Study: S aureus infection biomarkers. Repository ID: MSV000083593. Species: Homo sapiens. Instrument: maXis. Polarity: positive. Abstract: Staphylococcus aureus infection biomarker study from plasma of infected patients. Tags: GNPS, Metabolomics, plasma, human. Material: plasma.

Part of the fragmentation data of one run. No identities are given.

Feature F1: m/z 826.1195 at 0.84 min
<MZ>623.031 622.028 205.097 189.073 188.070</MZ>
<intensity>13 100 11 5 42</intensity>

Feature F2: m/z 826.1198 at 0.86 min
<MZ>623.031 622.029 205.096 189.074 188.070 146.059</MZ>
<intensity>17 100 12 7 43 5</intensity>

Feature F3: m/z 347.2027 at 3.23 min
<MZ>347.203 263.078 212.913 191.080 163.033 160.041 142.024 114.038</MZ>
<intensity>100 2 3 2 2 38 3 15</intensity>

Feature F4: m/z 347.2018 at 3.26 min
<MZ>347.204 277.093 251.082 160.041 114.038</MZ>
<intensity>100 4 4 12 4</intensity>

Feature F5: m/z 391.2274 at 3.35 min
<MZ>391.229 389.217 333.183 259.115 187.112 149.025 146.025</MZ>
<intensity>100 11 3 2 2 2 2</intensity>

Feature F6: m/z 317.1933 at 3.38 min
<MZ>317.193 315.661 315.159 295.112 278.103 277.097 252.082 251.079 241.098 233.068 229.097 225.068 208.059 207.056 205.091 196.088 189.044 181.039 174.074 163.029 161.062 145.018</MZ>
<intensity>100 6 17 11 9 55 8 76 12 41 6 18 9 51 8 13 17 38 10 28 7 8</intensity>

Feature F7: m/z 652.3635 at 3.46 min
<MZ>639.384 636.385 635.382 569.338 424.149 341.186 325.192 309.193 265.163 244.168 227.100 226.160 221.134 219.124 178.113 177.114 175.096 162.098 133.084 131.068 89.061 87.040</MZ>
<intensity>6 14 30 9 10 8 7 6 15 17 7 6 27 7 9 56 12 7 100 6 22 7</intensity>

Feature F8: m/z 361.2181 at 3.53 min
<MZ>361.216 359.181 337.171 321.123 303.108 295.100 277.089 259.097 251.078 233.071 231.050 225.063 207.052 205.090 196.086 189.041 181.035 174.075 163.027 145.012 133.084 119.002</MZ>
<intensity>100 14 6 7 6 4 22 6 21 10 4 5 19 5 6 6 6 6 5 4 7 5</intensity>

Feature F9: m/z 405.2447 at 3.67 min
<MZ>405.245 403.704 403.659 403.223 381.201 365.156 321.116 303.108 277.095 251.079 240.113 233.074 218.098 207.054 199.058 195.059 189.048 187.981 181.037 177.111 174.070 163.031</MZ>
<intensity>100 3 2 7 3 2 2 3 16 9 2 5 2 8 2 2 2 1 2 5 3 2</intensity>

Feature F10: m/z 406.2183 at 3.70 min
<MZ>321.123 207.055 198.135</MZ>
<intensity>95 100 85</intensity>

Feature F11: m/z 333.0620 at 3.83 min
<MZ>284.110 283.107 255.113 242.101 241.097 240.087 229.098 228.119 227.116 227.077 226.073 225.068 214.106 213.103 212.094 210.090 198.076 197.072</MZ>
<intensity>5 24 27 16 100 25 13 6 19 7 47 6 4 30 11 7 12 4</intensity>

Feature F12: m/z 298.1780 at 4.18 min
<MZ>286.157 285.159 272.154 271.148 257.127 227.155 226.143 225.136 214.143 213.139 212.129 211.123 198.113 194.079 180.104 178.084 166.086 152.072 126.091 124.076 122.094 108.083</MZ>
<intensity>16 100 20 14 18 15 19 31 14 47 47 22 32 12 27 29 56 42 50 23 13 14</intensity>

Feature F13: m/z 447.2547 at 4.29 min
<MZ>447.256 388.237 387.236 337.203 329.197 146.041 141.058</MZ>
<intensity>100 14 38 3 3 3 4</intensity>

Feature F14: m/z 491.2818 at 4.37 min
<MZ>491.282 488.296 432.260 431.264 339.233 337.200 313.156 229.107 219.090 169.064</MZ>
<intensity>100 3 9 18 3 3 5 3 3 6</intensity>

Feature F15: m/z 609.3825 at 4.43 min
<MZ>609.382 607.369 606.340 510.273 488.258 482.264 470.267 464.228 414.319 414.291 414.053 359.190 358.185 357.180 339.267 333.176 301.096 299.135 287.144 195.122 194.083 180.104</MZ>
<intensity>100 5 2 3 2 2 4 5 3 4 2 6 11 7 3 2 3 2 4 3 4 4</intensity>

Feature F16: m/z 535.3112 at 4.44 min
<MZ>535.310 476.271 475.291 473.143 462.263 453.187 453.152</MZ>
<intensity>100 5 37 5 6 5 6</intensity>

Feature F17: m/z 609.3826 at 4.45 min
<MZ>609.378 607.353 586.238 551.212 550.221 483.284 482.256 430.283 399.333 359.188 358.185 357.176 337.120 303.157 301.153 299.136 285.131 271.105 194.117 180.100 133.095 115.086</MZ>
<intensity>100 13 3 3 4 8 7 4 4 17 62 21 5 5 9 7 4 4 8 17 4 3</intensity>

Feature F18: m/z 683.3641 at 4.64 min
<MZ>595.346 506.338 495.266 470.258 391.192 363.144 345.177 329.187 320.203 319.197 315.130 304.181 303.169 301.139 267.105 266.102 220.093 205.093 204.104 195.118 194.116 129.101</MZ>
<intensity>10 5 5 5 10 5 7 6 12 24 8 5 37 5 25 100 10 5 24 6 48 6</intensity>

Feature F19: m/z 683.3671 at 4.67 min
<MZ>391.183 355.120 345.180 341.111 319.199 303.167 268.114 267.102 266.102 220.099 204.100 204.053 195.116 194.116 178.075 176.101 159.113 159.078</MZ>
<intensity>14 6 11 6 11 32 7 23 100 15 30 5 5 38 6 5 5 5</intensity>

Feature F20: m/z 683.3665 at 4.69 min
<MZ>391.182 319.201 304.173 303.171 268.106 267.104 266.103 248.092 220.097 204.104 194.118 168.101</MZ>
<intensity>7 15 4 14 5 13 100 4 10 10 37 4</intensity>

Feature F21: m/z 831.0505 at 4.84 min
<MZ>376.185 358.210 344.207 343.208 329.227 328.224 326.185 277.118 273.172 272.173 254.160 249.123 247.142 245.128 228.134 219.150 217.133 215.138 213.159 187.141 185.164 120.080</MZ>
<intensity>9 5 20 100 6 17 5 13 4 16 7 6 5 9 4 5 14 23 7 36 5 7</intensity>

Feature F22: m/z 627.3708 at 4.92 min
<MZ>625.035 624.031 432.312 417.336 414.300 400.324 399.323 382.313 381.315 381.268 363.299 363.269 339.261 281.230 255.209 253.195 227.179 201.162 181.101 180.101 161.135 145.103</MZ>
<intensity>9 34 8 15 22 15 57 14 100 7 13 6 9 7 9 16 7 6 7 66 6 10</intensity>

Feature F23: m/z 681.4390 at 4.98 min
<MZ>681.438 622.010 430.165 429.162 411.159 379.125 369.137 348.046 317.105 315.095 301.147 300.139 299.137 293.182 285.124 215.079 207.113 133.088 130.067 129.097 120.059 102.054</MZ>
<intensity>100 12 11 30 10 9 9 8 9 12 9 19 56 6 7 6 11 7 7 7 7 7</intensity>

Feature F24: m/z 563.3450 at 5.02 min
<MZ>563.341 504.322 503.323 439.280 341.106 315.201 314.201 313.191 313.112 208.969</MZ>
<intensity>100 9 14 5 5 4 39 10 4 4</intensity>

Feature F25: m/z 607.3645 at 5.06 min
<MZ>607.367 480.250 398.318 313.151 289.097 167.087 166.062</MZ>
<intensity>100 5 4 8 4 11 4</intensity>

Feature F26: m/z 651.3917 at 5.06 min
<MZ>651.391 591.364 475.343 341.119 331.159 302.119 297.118 236.132 207.122 184.066 167.081 159.093 112.077</MZ>
<intensity>100 12 7 6 10 6 6 5 6 5 9 6 5</intensity>

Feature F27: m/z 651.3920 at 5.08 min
<MZ>651.395 591.361 325.996 317.113 309.051 300.141 299.138 246.985 176.954 165.089 156.102</MZ>
<intensity>100 5 5 5 5 6 13 6 5 5 6</intensity>

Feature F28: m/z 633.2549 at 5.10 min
<MZ>633.259 455.303 429.167 427.155 345.142 317.112 307.161 301.126 300.143 299.138 287.142 286.120 285.118 283.099 281.131 273.129 271.144 257.036 256.116 241.137 147.101 130.092</MZ>
<intensity>23 6 20 8 8 5 6 16 17 100 8 6 11 7 8 6 8 6 7 6 5 5</intensity>

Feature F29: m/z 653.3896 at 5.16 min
<MZ>651.382 636.345 629.401 408.997 361.210 254.110 237.130 236.129 211.091 194.119 176.107 165.087 134.092 130.053 126.091 110.069</MZ>
<intensity>8 4 5 4 19 4 15 100 5 11 7 5 8 6 10 5</intensity>

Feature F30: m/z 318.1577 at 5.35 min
<MZ>258.066 243.071 242.070 240.058 228.052 224.054 210.034 206.047 189.077 181.105 180.101 141.050 134.096 79.981</MZ>
<intensity>5 11 56 7 6 22 5 14 5 30 100 13 7 6</intensity>

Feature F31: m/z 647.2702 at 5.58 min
<MZ>647.270 443.181 441.164 329.148 327.134 301.117 300.141 299.138 286.129 255.112 207.111 205.098 190.085 115.039</MZ>
<intensity>23 10 11 5 10 10 21 100 6 8 5 9 8 4</intensity>

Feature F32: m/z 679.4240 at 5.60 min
<MZ>679.424 619.403 619.341 323.134 313.148 287.142 235.098 230.127 226.113 207.111 202.113 201.098 159.091 148.001 144.082 137.082 136.074 130.065 123.119 120.079 115.044 110.074</MZ>
<intensity>100 10 5 6 5 5 10 6 6 19 5 7 13 6 7 7 10 9 6 16 6 11</intensity>

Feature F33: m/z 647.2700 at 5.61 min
<MZ>647.269 443.178 441.164 331.127 329.147 327.132 301.119 300.142 299.138 286.132 271.107 255.114 205.096 190.086</MZ>
<intensity>16 9 10 5 6 12 11 21 100 6 4 10 6 7</intensity>

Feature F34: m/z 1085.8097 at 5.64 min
<MZ>440.209 416.214 398.192 330.177 289.159 288.153 283.149 270.145 264.137 248.124 234.121 230.109 229.120 219.147 217.095 216.100 173.129 169.094 141.066 136.076 129.103 120.078</MZ>
<intensity>20 18 17 13 13 100 20 19 14 19 20 15 19 19 18 22 13 25 13 47 23 51</intensity>

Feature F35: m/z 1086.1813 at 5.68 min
<MZ>556.276 440.211 416.213 376.188 311.134 289.160 288.153 288.101 283.141 270.139 262.118 254.153 230.113 216.099 201.125 188.102 173.127 169.096 141.099 136.074 129.105 120.080</MZ>
<intensity>8 23 15 9 12 14 100 9 11 28 15 9 13 15 18 11 11 36 11 48 12 25</intensity>

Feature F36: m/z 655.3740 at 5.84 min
<MZ>353.134 340.164 339.175 338.164 338.121 337.161 302.976 205.120 165.089 131.082</MZ>
<intensity>5 6 54 39 6 100 5 5 16 5</intensity>

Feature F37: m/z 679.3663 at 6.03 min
<MZ>677.443 622.025 353.191 352.180 351.176 207.111 120.079</MZ>
<intensity>15 5 11 16 100 8 5</intensity>

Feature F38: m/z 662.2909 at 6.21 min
<MZ>662.294 457.197 456.184 455.180 427.186 341.150 315.134 314.156 313.154 301.155 300.149 255.111 205.097 190.086 184.073</MZ>
<intensity>8 10 5 11 6 10 11 25 100 7 6 16 5 5 9</intensity>

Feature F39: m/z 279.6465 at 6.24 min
<MZ>257.102 240.099 228.979 216.978 198.967 190.963 184.072 181.026 180.954 179.022 172.952 166.061 165.006 162.945 154.941 149.014 136.930 125.000 118.920 112.992 104.108 86.095</MZ>
<intensity>6 20 10 37 13 35 100 14 8 5 12 6 7 10 5 4 14 39 6 6 13 4</intensity>

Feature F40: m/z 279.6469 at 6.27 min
<MZ>257.102 240.097 216.977 198.966 190.962 185.072 184.073 181.025 180.957 172.950 166.067 162.946 161.015 154.941 149.011 146.993 136.928 128.985 124.999 112.993 104.106 86.100</MZ>
<intensity>9 21 44 11 46 9 100 7 7 12 9 16 7 11 14 8 15 11 68 8 13 8</intensity>

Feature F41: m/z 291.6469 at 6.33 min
<MZ>239.998 233.923 228.980 216.977 210.966 198.969 190.961 185.074 184.072 181.028 180.959 172.951 162.947 154.945 149.013 136.929 124.999 118.918 112.991 105.071 104.107 86.099</MZ>
<intensity>6 7 18 44 6 21 32 12 100 5 12 10 12 8 11 13 25 6 13 13 25 5</intensity>

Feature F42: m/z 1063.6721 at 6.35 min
<MZ>1063.670 546.345 545.343 544.339 542.321 526.329 522.345 521.343 520.339 502.329 483.247 184.073 104.106</MZ>
<intensity>20 4 26 94 11 4 5 26 100 5 4 46 23</intensity>

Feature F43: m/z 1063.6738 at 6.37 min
<MZ>1063.673 1061.657 545.343 544.339 543.325 542.322 526.331 522.345 521.342 520.339 502.329 484.250 483.249 185.077 184.073 104.107</MZ>
<intensity>11 4 21 91 21 58 6 5 28 100 6 8 29 4 61 42</intensity>

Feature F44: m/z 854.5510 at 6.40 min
<MZ>854.548 544.348 543.328 542.323 485.241 484.254 483.248 184.071 146.983 104.106</MZ>
<intensity>7 7 31 100 5 25 100 10 7 39</intensity>

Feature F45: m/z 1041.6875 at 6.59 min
<MZ>1041.688 548.361 547.359 546.355 528.345 497.343 496.340 478.328 184.072 104.106</MZ>
<intensity>20 5 26 96 4 24 100 5 44 21</intensity>

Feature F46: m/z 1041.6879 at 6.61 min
<MZ>1041.687 548.358 547.358 546.354 544.341 519.319 518.320 498.345 497.341 496.339 478.327 459.248 185.076 184.073 104.106</MZ>
<intensity>10 7 26 90 8 5 17 5 22 100 4 6 5 62 39</intensity>

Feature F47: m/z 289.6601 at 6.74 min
<MZ>274.012 272.993 270.965 258.031 258.005 257.002 256.004 252.958 240.098 237.990 234.956 232.949 231.951 231.928 225.992 223.996 214.941 196.930 188.924 184.074 163.018 104.109</MZ>
<intensity>34 15 13 10 18 13 100 26 24 27 16 22 17 22 9 10 75 17 32 56 13 13</intensity>

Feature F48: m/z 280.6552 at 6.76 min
<MZ>258.044 246.987 228.978 216.980 198.968 192.955 190.964 185.076 184.075 180.958 172.951 167.021 166.063 162.948 154.942 149.022 136.929 131.002 125.000 112.990 105.112 104.107</MZ>
<intensity>10 8 22 46 26 10 58 9 100 15 26 17 10 17 20 49 23 11 18 16 10 56</intensity>

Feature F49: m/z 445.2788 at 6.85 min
<MZ>241.070 239.054 224.064 223.060 221.044 213.076 197.080 196.068 195.065 193.050 179.066 177.054 169.087 169.051 167.071 151.075 150.063 149.059 141.054 123.079 121.065</MZ>
<intensity>16 6 7 52 13 9 15 14 100 12 4 6 11 33 46 31 4 24 13 16 13</intensity>

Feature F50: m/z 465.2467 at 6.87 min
<MZ>465.246 410.196 409.191 391.169 355.067 293.306 292.296 241.072 223.059 198.968 195.065 187.145 169.085 169.045 167.071 151.073 149.059 93.073</MZ>
<intensity>100 5 8 6 4 5 9 9 6 5 4 4 5 6 7 9 4 4</intensity>

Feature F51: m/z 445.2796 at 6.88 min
<MZ>241.070 239.057 223.062 222.047 221.046 211.062 197.084 195.065 193.050 180.037 179.033 169.082 169.051 167.065 165.053 151.075 151.038 150.065 149.059 147.046 141.052 123.081</MZ>
<intensity>10 15 22 23 100 8 7 33 20 11 89 9 14 10 7 21 25 6 25 9 6 9</intensity>

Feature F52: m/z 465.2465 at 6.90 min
<MZ>465.246 410.175 409.187 292.308 223.057 151.073 135.118</MZ>
<intensity>100 4 11 5 7 8 5</intensity>

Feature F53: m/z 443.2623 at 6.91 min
<MZ>239.055 223.055 222.053 221.045 213.075 211.062 197.047 195.068 193.049 184.075 180.036 179.034 177.053 169.047 167.071 165.055 151.075 151.040 149.061 125.021 123.083</MZ>
<intensity>7 7 6 81 5 12 5 21 13 7 7 100 5 6 13 9 8 18 8 7 5</intensity>

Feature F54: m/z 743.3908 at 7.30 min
<MZ>743.390 603.512 602.529 601.523 487.291 337.275 239.097 205.143 191.075 187.135 184.073 149.046 147.098 147.047 145.070 143.104 133.084 124.996 105.116 104.102 89.050 87.043</MZ>
<intensity>100 2 6 12 2 3 2 2 2 2 39 2 2 8 2 4 11 2 2 4 4 2</intensity>

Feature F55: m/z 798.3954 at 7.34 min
<MZ>301.062 300.063 299.062 281.048 185.076 184.073 147.046 133.086</MZ>
<intensity>8 18 67 7 8 100 5 9</intensity>

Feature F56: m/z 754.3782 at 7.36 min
<MZ>325.072 301.060 300.060 299.060 299.005 282.051 281.053 191.072 184.071 147.045 133.083 103.075 101.048</MZ>
<intensity>5 13 25 100 5 7 13 5 21 11 12 9 4</intensity>

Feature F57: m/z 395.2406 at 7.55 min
<MZ>395.240 393.225 339.185 337.168 314.220 304.188 303.186 267.169 265.263 264.272 236.239 184.073 177.006 174.993 170.052 169.046 167.013 163.143 125.002 119.084 109.098 108.080</MZ>
<intensity>100 13 5 4 4 5 28 5 5 6 6 29 5 5 5 5 4 4 5 4 4 4</intensity>

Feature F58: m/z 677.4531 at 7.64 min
<MZ>461.267 447.754 387.236 357.220 237.122 221.140 217.145 213.113 191.124 185.076 184.073 178.104 177.113 147.098 143.111 134.089 133.088 129.089 117.088 101.062 89.061 87.059</MZ>
<intensity>5 4 6 5 4 5 5 7 10 5 100 5 13 7 9 4 12 6 5 9 4 4</intensity>

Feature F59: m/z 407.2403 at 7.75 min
<MZ>407.239 351.159 331.220 313.203 264.269 262.253 185.072 184.073 149.131 147.120 125.002</MZ>
<intensity>100 6 5 5 21 16 4 57 4 4 9</intensity>

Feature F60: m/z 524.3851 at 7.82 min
<MZ>522.332 521.312 411.197 405.215 369.193 337.116 313.282 241.022 193.097 189.005 185.085 184.074 163.019 104.109</MZ>
<intensity>5 5 10 10 5 4 5 5 8 5 5 100 5 16</intensity>

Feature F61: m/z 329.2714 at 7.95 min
<MZ>265.288 264.272 247.177 237.249 236.235 235.894 201.161 189.164 187.152 185.076 184.074 184.041 125.003 121.105 119.084 98.986 93.072</MZ>
<intensity>5 9 8 5 24 7 5 5 7 11 100 5 13 7 5 5 9</intensity>

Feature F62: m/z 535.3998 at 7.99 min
<MZ>535.397 355.071 341.262 340.257 339.251 259.165 219.139</MZ>
<intensity>17 7 5 24 100 4 11</intensity>

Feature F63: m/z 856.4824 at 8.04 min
<MZ>585.332 355.068 313.112 296.103 295.106 236.107 235.097 233.122 227.039 226.044 225.044 195.049 191.074 189.092 184.072 177.112 165.059 148.050 147.047 145.071 133.086 115.072</MZ>
<intensity>11 6 13 6 10 5 23 7 10 8 33 5 49 18 38 11 11 13 100 27 14 5</intensity>
